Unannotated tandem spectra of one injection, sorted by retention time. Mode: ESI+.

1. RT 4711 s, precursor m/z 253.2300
mass <- c(138.1498, 139.1747, 140.1732, 152.1973, 156.1740, 180.2328, 193.2166, 196.2264, 197.0186, 211.2038, 235.2911)
intensity <- c(41, 20, 12, 4, 5, 40, 7, 72, 4, 11, 100)

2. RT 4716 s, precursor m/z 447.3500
mass <- c(141.1443, 141.8777, 149.1497, 235.2083, 289.3516, 290.2414, 307.3466, 362.4178, 389.3732, 403.3743, 411.4831, 431.3382, 432.1437, 439.0267)
intensity <- c(72, 5, 7, 8, 100, 5, 37, 5, 12, 4, 7, 43, 3, 8)

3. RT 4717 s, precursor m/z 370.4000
mass <- c(202.2463, 227.1491, 237.2004, 254.2342, 255.2645, 257.9592, 270.3084, 273.2605, 285.0969, 288.3453, 295.2004, 310.2346, 312.2899, 313.3235, 314.3735, 317.1504, 325.2827, 328.3216, 329.0893, 335.3759, 342.6535, 353.3451)
intensity <- c(8, 22, 6, 11, 7, 6, 10, 9, 22, 6, 17, 61, 13, 15, 14, 8, 11, 25, 72, 12, 17, 100)

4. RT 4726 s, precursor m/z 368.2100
mass <- c(132.1657, 132.8828, 308.3004, 310.2639, 322.2530, 349.4150, 350.4124, 351.3904)
intensity <- c(100, 4, 9, 4, 3, 8, 28, 9)

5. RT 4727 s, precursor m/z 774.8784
mass <- c(184.0736, 774.8790)
intensity <- c(1, 100)

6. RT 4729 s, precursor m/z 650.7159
mass <- c(565.2835, 590.6985, 591.8301, 594.6741, 632.9273, 633.9291)
intensity <- c(4, 9, 9, 5, 100, 19)

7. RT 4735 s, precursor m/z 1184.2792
mass <- c(571.5621, 598.6889, 702.8531, 871.1362, 875.9143, 877.3683, 1008.3313, 1033.9233, 1054.3992, 1055.6626, 1083.5403, 1095.2563, 1100.3661, 1101.0096, 1107.8274, 1125.4601, 1139.9133, 1142.0515, 1149.7124, 1150.5795, 1167.6190, 1168.6187)
intensity <- c(8, 9, 8, 10, 18, 9, 10, 10, 12, 10, 8, 8, 8, 10, 8, 33, 9, 13, 12, 11, 100, 79)

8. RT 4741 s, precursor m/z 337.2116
mass <- c(109.1414, 179.1190, 183.1397, 185.1476, 219.7852, 231.2153, 251.2468, 253.2739, 266.2744, 279.3073, 280.7029, 287.9789, 295.3658, 300.0357, 307.7430, 309.3768)
intensity <- c(28, 86, 31, 23, 28, 30, 48, 50, 18, 66, 28, 21, 100, 20, 29, 31)

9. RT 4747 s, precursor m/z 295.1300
mass <- c(124.0969, 138.1331, 155.0871, 182.1328, 199.7722, 221.2200, 236.2955, 251.3094, 261.2917, 262.1404, 279.8431)
intensity <- c(64, 100, 28, 71, 24, 29, 28, 29, 19, 22, 23)

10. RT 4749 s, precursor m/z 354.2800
mass <- c(103.1170, 175.1638, 294.3463, 337.3758)
intensity <- c(100, 66, 3, 42)

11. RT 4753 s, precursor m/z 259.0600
mass <- c(104.1270, 111.1071, 122.1421, 174.7987, 185.1836, 186.1568, 198.1725, 200.2405, 201.1742, 202.2377, 204.1468, 211.1172, 216.2113, 217.2749)
intensity <- c(4, 4, 7, 5, 100, 10, 24, 21, 5, 39, 6, 5, 8, 24)

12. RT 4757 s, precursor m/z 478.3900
mass <- c(334.3941, 336.2997, 347.2576, 357.3451, 361.0005, 390.6663, 393.2717, 394.2362, 404.4072, 406.4913, 415.4259, 418.4981, 419.4725, 420.5003, 421.4780, 434.4308, 436.4342, 437.3915, 442.6696, 450.7448, 460.5357, 461.5375)
intensity <- c(6, 7, 9, 5, 7, 5, 12, 11, 6, 11, 6, 17, 9, 20, 8, 10, 11, 9, 13, 6, 100, 32)

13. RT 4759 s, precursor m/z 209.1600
mass <- c(149.1233, 167.0773, 168.1024, 191.1579)
intensity <- c(74, 41, 3, 100)

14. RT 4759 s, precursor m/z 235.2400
mass <- c(118.1404, 175.1890, 193.2058, 218.2287)
intensity <- c(100, 6, 17, 3)

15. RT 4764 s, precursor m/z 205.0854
mass <- c(58.0771, 89.9641, 109.1399, 146.9622, 148.1758, 149.0641, 150.0087, 161.0948, 163.2038, 169.2115, 177.2300, 188.1534, 188.8177)
intensity <- c(16, 5, 4, 24, 17, 65, 13, 23, 100, 7, 26, 11, 12)

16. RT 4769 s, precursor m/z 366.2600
mass <- c(154.1921, 212.2303, 213.8654, 248.2154, 274.1099, 291.2081, 306.3060, 307.3107, 309.3611, 311.1571, 320.2653, 323.4008, 324.3640, 348.3889)
intensity <- c(29, 7, 4, 4, 11, 6, 36, 11, 11, 3, 15, 10, 5, 100)

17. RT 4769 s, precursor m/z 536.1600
mass <- c(149.0449, 167.0553, 221.0840, 223.0631, 239.0950, 281.0512, 299.0617, 320.9192, 322.9152, 341.0175, 344.9763, 358.8445, 359.0281, 415.0365, 417.8568, 434.8605, 451.8625, 476.8700, 503.1078)
intensity <- c(40, 14, 9, 8, 6, 50, 100, 9, 4, 6, 12, 4, 18, 54, 26, 4, 8, 57, 9)

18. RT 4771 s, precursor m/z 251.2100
mass <- c(124.1579, 154.1855, 155.0124, 180.2339, 191.2291, 192.2481, 194.2267, 195.2482, 215.2596, 233.2479, 234.2702)
intensity <- c(12, 100, 3, 8, 18, 4, 30, 3, 10, 42, 23)

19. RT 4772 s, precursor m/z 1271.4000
mass <- c(579.7917, 619.4280, 666.7954, 681.8800, 694.7627, 695.6919, 710.9493, 917.2115, 923.3591, 948.0457, 952.4581, 961.3335, 975.1473, 984.1116, 1125.8048, 1140.4208, 1144.6216, 1153.3250, 1213.5676, 1253.1289, 1253.8203, 1254.7029)
intensity <- c(38, 24, 41, 24, 61, 25, 47, 22, 24, 24, 29, 21, 25, 23, 27, 22, 32, 38, 71, 100, 81, 29)

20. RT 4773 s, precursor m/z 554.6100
mass <- c(296.3312, 297.3347, 298.3378, 300.3259, 301.3298, 535.6006, 536.6038, 554.6146)
intensity <- c(27, 36, 5, 3, 4, 19, 5, 100)

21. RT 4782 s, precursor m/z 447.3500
mass <- c(141.1196, 149.0720, 289.1931, 307.2765, 361.3061, 387.4369, 389.4126, 404.7382, 406.3860, 429.5269, 430.3584, 431.2771)
intensity <- c(49, 6, 100, 27, 3, 9, 5, 3, 3, 44, 12, 43)

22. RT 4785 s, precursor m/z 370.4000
mass <- c(132.1402, 133.1197, 195.1727, 227.1778, 254.3135, 255.1765, 269.2189, 271.2291, 282.2238, 285.2520, 289.1871, 292.2141, 295.1864, 307.2121, 311.2184, 312.3082, 324.3575, 326.2846, 329.2458, 334.4051, 353.4154, 356.7676)
intensity <- c(13, 6, 12, 10, 9, 6, 8, 6, 27, 38, 12, 6, 8, 6, 10, 32, 6, 23, 78, 15, 100, 6)

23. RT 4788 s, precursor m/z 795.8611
mass <- c(118.1224, 132.1382, 184.0736, 352.3934, 646.7211, 664.7319, 678.7478)
intensity <- c(4, 16, 3, 15, 6, 100, 4)

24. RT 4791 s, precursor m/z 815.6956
mass <- c(184.0903, 185.0384, 559.5969, 630.7822, 730.8193, 731.5441, 755.8229, 756.8965, 757.7078, 771.8101, 797.8434, 799.0560)
intensity <- c(100, 8, 4, 14, 5, 3, 10, 6, 5, 5, 37, 3)

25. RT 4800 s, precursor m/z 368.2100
mass <- c(132.1359, 132.8275, 283.3200, 308.3226, 310.3174)
intensity <- c(100, 3, 3, 5, 5)

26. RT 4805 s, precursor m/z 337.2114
mass <- c(139.1306, 173.1160, 197.2492, 209.8286, 219.2607, 221.2480, 239.2594, 252.1517, 276.3291, 293.3160, 294.2267, 295.3689, 296.3133)
intensity <- c(13, 11, 19, 10, 13, 15, 26, 19, 11, 28, 20, 100, 17)

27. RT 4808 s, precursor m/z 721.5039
mass <- c(184.1426, 532.3918, 551.5614, 579.8547, 580.8447, 595.4716, 597.7679, 623.7808, 636.1691, 637.0020, 661.1659, 661.9492, 662.8434, 663.7354, 677.7258, 678.7386, 685.6730, 686.6453, 691.7302, 702.9049, 703.8690, 704.9119)
intensity <- c(61, 15, 15, 11, 16, 40, 30, 17, 35, 12, 28, 44, 24, 20, 16, 16, 15, 27, 16, 37, 100, 62)

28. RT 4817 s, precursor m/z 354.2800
mass <- c(103.1143, 175.1942, 337.3601)
intensity <- c(100, 70, 40)

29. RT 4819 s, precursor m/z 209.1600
mass <- c(137.0289, 139.9991, 149.0981, 163.1938, 167.1434, 191.1913)
intensity <- c(3, 4, 53, 5, 27, 100)

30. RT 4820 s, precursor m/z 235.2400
mass <- c(135.9850, 138.1555, 152.1808, 189.1820, 193.1987, 194.1943, 204.0609, 207.2435)
intensity <- c(27, 100, 12, 11, 69, 4, 3, 19)

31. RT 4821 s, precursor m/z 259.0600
mass <- c(104.1370, 128.1345, 129.1443, 156.1463, 158.9106, 162.1496, 174.9998, 185.1067, 189.2171, 211.0957, 216.1597, 217.2204, 226.9334, 241.2776, 242.2591)
intensity <- c(3, 4, 12, 4, 3, 71, 9, 100, 4, 4, 4, 20, 4, 54, 22)

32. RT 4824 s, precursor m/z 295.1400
mass <- c(141.1212, 179.1720, 180.2328, 181.2332, 220.2791, 235.2703, 238.3015, 239.2436, 253.1859, 260.3244, 277.3090, 278.3493, 279.0641)
intensity <- c(6, 3, 24, 21, 4, 12, 100, 4, 8, 4, 63, 37, 4)

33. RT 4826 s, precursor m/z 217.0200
mass <- c(59.0868, 111.0553, 129.1558, 131.1160, 143.1527, 146.9973, 156.0844, 157.2001, 158.1751, 159.9718, 173.1904, 176.1625, 183.2032, 199.2159)
intensity <- c(9, 3, 8, 9, 13, 26, 9, 100, 34, 5, 46, 15, 20, 64)

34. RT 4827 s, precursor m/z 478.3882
mass <- c(123.1340, 179.1368, 322.0488, 347.3721, 361.0623, 373.3206, 393.1978, 394.1636, 407.5021, 417.6607, 421.4664, 433.4785, 434.4732, 435.3117, 436.5286, 437.4338, 441.5026, 442.6638, 443.4976, 450.9288, 460.5106, 461.4355)
intensity <- c(8, 6, 8, 15, 13, 10, 16, 10, 6, 6, 15, 10, 8, 6, 8, 7, 6, 15, 10, 10, 100, 61)

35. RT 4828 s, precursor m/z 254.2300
mass <- c(138.1058, 139.1534, 152.1155, 153.1382, 154.1976, 155.1427, 168.0726, 180.2175, 194.0863, 195.0916, 196.2119, 197.2196, 212.2616, 226.2155, 236.2591, 237.2628)
intensity <- c(25, 24, 18, 5, 10, 7, 4, 3, 18, 12, 48, 35, 10, 5, 100, 40)

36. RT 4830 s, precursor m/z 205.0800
mass <- c(96.1051, 113.1030, 125.9346, 135.1516, 149.0583, 158.1039, 162.1617, 163.0960, 164.0164, 188.1327, 193.1366, 201.0185)
intensity <- c(5, 9, 3, 44, 100, 3, 8, 67, 27, 18, 3, 4)

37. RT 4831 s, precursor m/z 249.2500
mass <- c(132.1553)
intensity <- c(100)

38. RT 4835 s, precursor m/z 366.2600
mass <- c(154.1198, 157.8985, 324.6992)
intensity <- c(100, 22, 22)

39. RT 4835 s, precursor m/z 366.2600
mass <- c(166.2121, 225.2674, 279.3075, 285.1042, 303.7333, 306.3285, 307.2993, 308.3427, 309.2831, 319.1680, 324.3907, 344.2824, 348.3385, 349.3198)
intensity <- c(4, 6, 9, 4, 5, 17, 9, 11, 11, 5, 10, 4, 100, 49)

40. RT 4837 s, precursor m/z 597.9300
mass <- c(302.1530, 409.4580, 410.4174, 484.4788, 493.4992, 501.4865, 512.4457, 513.2488, 515.5878, 520.4771, 525.5504, 535.4309, 537.6154, 538.4465, 539.6338, 540.5981, 554.4184, 562.4736, 563.6659, 579.6030, 580.6406, 581.6616)
intensity <- c(10, 10, 14, 16, 10, 10, 12, 48, 10, 13, 9, 11, 40, 51, 36, 22, 13, 12, 9, 69, 100, 89)

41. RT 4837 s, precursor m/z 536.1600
mass <- c(149.0448, 167.0553, 221.0842, 223.0633, 239.0947, 281.0510, 299.0616, 302.9087, 320.9189, 322.9147, 341.0179, 344.9764, 358.8443, 359.0284, 415.0364, 417.8574, 434.8599, 451.8626, 476.8699, 503.1072)
intensity <- c(37, 13, 9, 8, 6, 52, 100, 4, 7, 4, 6, 10, 4, 15, 51, 20, 4, 6, 47, 10)

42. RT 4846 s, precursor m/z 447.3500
mass <- c(99.1328, 141.1784, 149.1079, 289.2235, 387.3801, 388.3022, 389.3814, 390.3630, 403.4395, 411.3306, 429.4728, 430.4373, 431.2373, 432.3518)
intensity <- c(14, 54, 6, 100, 8, 3, 7, 4, 5, 4, 30, 12, 37, 4)

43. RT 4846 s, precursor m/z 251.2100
mass <- c(117.1250, 123.1065, 152.1572, 154.1703, 155.0446, 175.1590, 191.2238, 192.2365, 205.1379, 209.2559, 233.2828, 234.2883)
intensity <- c(3, 3, 6, 100, 6, 6, 21, 6, 3, 6, 43, 20)

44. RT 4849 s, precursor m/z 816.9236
mass <- c(184.0732, 185.0770, 816.9254)
intensity <- c(16, 1, 100)

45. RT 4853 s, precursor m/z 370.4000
mass <- c(97.1229, 126.1032, 132.1509, 203.0166, 227.2194, 233.7725, 241.2762, 244.3029, 248.2606, 258.2477, 267.3175, 271.1588, 284.3167, 286.1736, 294.3574, 297.3669, 310.3846, 311.3250, 312.2848, 329.2071, 360.2856, 362.4332)
intensity <- c(27, 34, 27, 14, 20, 18, 18, 15, 15, 16, 18, 15, 26, 16, 21, 30, 100, 33, 45, 85, 15, 20)

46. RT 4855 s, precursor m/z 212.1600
mass <- c(96.1057, 108.0957, 111.1377, 128.1455, 130.0788, 137.1609, 141.1743, 151.1920, 152.1817, 154.1377, 176.2103, 180.2132, 184.2174, 195.1762)
intensity <- c(5, 4, 6, 9, 4, 5, 24, 17, 49, 100, 5, 23, 25, 30)

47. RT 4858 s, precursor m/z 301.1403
mass <- c(76.9569, 167.2041, 168.1899, 171.0152, 179.2278, 183.1248, 187.1641, 201.2184, 204.2321, 209.1463, 217.2002, 221.8132, 231.2910, 241.3000, 243.2733, 255.2937, 267.2023, 283.2136, 284.2106)
intensity <- c(8, 7, 5, 10, 9, 7, 9, 6, 12, 8, 10, 11, 9, 19, 33, 11, 7, 100, 23)

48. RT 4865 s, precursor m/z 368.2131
mass <- c(201.9499, 216.7908, 219.0334, 223.1418, 225.2235, 234.2451, 238.2484, 253.0790, 264.3195, 272.2948, 279.3409, 283.3545, 297.1845, 324.2616, 326.3364, 327.4004, 334.0867, 350.3571, 351.3824)
intensity <- c(4, 4, 4, 5, 3, 5, 7, 3, 6, 6, 4, 8, 3, 4, 10, 7, 6, 100, 45)

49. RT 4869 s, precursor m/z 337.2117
mass <- c(123.0902, 164.0561, 165.2048, 179.1804, 235.2701, 250.1320, 252.1499, 275.1874, 293.3631, 319.3954, 321.0769)
intensity <- c(5, 3, 4, 13, 6, 4, 4, 6, 6, 100, 4)

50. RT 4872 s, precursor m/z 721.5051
mass <- c(184.1176, 533.5487, 575.8698, 580.7827, 594.6425, 595.5673, 597.7657, 636.3430, 660.9304, 661.6630, 662.7173, 663.7338, 675.6270, 676.5509, 677.8387, 678.6915, 687.2926, 692.0219, 703.0145, 703.8440, 704.9243, 713.0575)
intensity <- c(56, 15, 20, 14, 15, 37, 30, 33, 35, 23, 13, 14, 12, 16, 18, 12, 10, 8, 26, 100, 29, 14)

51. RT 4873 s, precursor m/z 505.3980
mass <- c(283.1267, 307.3468, 335.3009, 343.2343, 357.3743, 377.4600, 389.3514, 403.3811, 416.2745, 421.3460, 445.4781, 446.2577, 447.5136, 448.4359, 461.7210, 463.4194, 469.5353, 471.6995, 487.5544, 488.5280, 489.3025, 497.2562)
intensity <- c(13, 7, 9, 8, 6, 11, 9, 6, 9, 14, 38, 6, 28, 9, 10, 12, 16, 7, 100, 38, 7, 26)

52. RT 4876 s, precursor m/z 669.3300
mass <- c(538.7589, 551.1910, 552.1939, 552.8156, 610.4387, 611.1586, 650.7839, 651.7662, 652.5823)
intensity <- c(3, 7, 4, 100, 3, 3, 4, 9, 6)

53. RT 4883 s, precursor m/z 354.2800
mass <- c(103.0929, 175.1287, 294.3613, 335.8052, 337.3387)
intensity <- c(100, 76, 4, 4, 47)

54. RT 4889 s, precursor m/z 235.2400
mass <- c(113.0805, 121.9006, 123.1227, 123.8534, 137.1553, 162.1162, 174.2099, 192.0137, 193.2193, 199.2336, 207.2658, 219.2064)
intensity <- c(3, 5, 12, 7, 14, 5, 18, 22, 100, 6, 22, 9)

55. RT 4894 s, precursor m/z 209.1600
mass <- c(149.0920, 149.8999, 151.0835, 152.1869, 153.1584, 167.1201, 167.9414, 191.1104, 192.2019)
intensity <- c(70, 5, 6, 29, 6, 37, 4, 100, 11)

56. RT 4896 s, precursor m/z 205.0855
mass <- c(101.1325, 123.0821, 145.0289, 148.1927, 149.1509, 149.8052, 161.1949, 164.1437, 169.0511, 188.1347, 188.9335, 201.0221)
intensity <- c(4, 9, 17, 13, 100, 11, 7, 39, 7, 20, 3, 3)

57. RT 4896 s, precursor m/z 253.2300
mass <- c(138.1491, 141.9284, 152.1531, 155.1734, 166.8694, 179.0129, 195.2520, 197.1256, 236.2911, 236.9521)
intensity <- c(100, 4, 7, 10, 4, 7, 17, 12, 98, 11)

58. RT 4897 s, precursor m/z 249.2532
mass <- c(132.1393, 231.2871)
intensity <- c(100, 4)

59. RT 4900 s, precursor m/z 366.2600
mass <- c(98.0221, 109.1012, 154.1202, 193.8976, 208.0667, 222.8873, 227.2416, 236.2146, 237.8133, 266.9916, 269.0965, 281.1180, 282.2781, 348.2137)
intensity <- c(22, 39, 100, 24, 25, 24, 27, 24, 26, 31, 23, 36, 28, 49)

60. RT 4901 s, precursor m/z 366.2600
mass <- c(127.8515, 138.1393, 154.1496, 238.2113, 266.2866, 278.2993, 281.2659, 282.2711, 296.3560, 305.1718, 306.3042, 307.2095, 308.2278, 309.2439, 310.1493, 321.3723, 322.2777, 323.2392, 324.2800, 338.4128, 345.8012, 350.1949)
intensity <- c(11, 12, 46, 11, 17, 16, 41, 42, 15, 18, 100, 17, 41, 55, 22, 17, 11, 22, 40, 17, 13, 29)

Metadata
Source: Homo sapiens
Acquired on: LTQ Orbitrap Velos
Material: primary human airway epithelial cells
Treatment: mock infection
Time: 12 h
Method: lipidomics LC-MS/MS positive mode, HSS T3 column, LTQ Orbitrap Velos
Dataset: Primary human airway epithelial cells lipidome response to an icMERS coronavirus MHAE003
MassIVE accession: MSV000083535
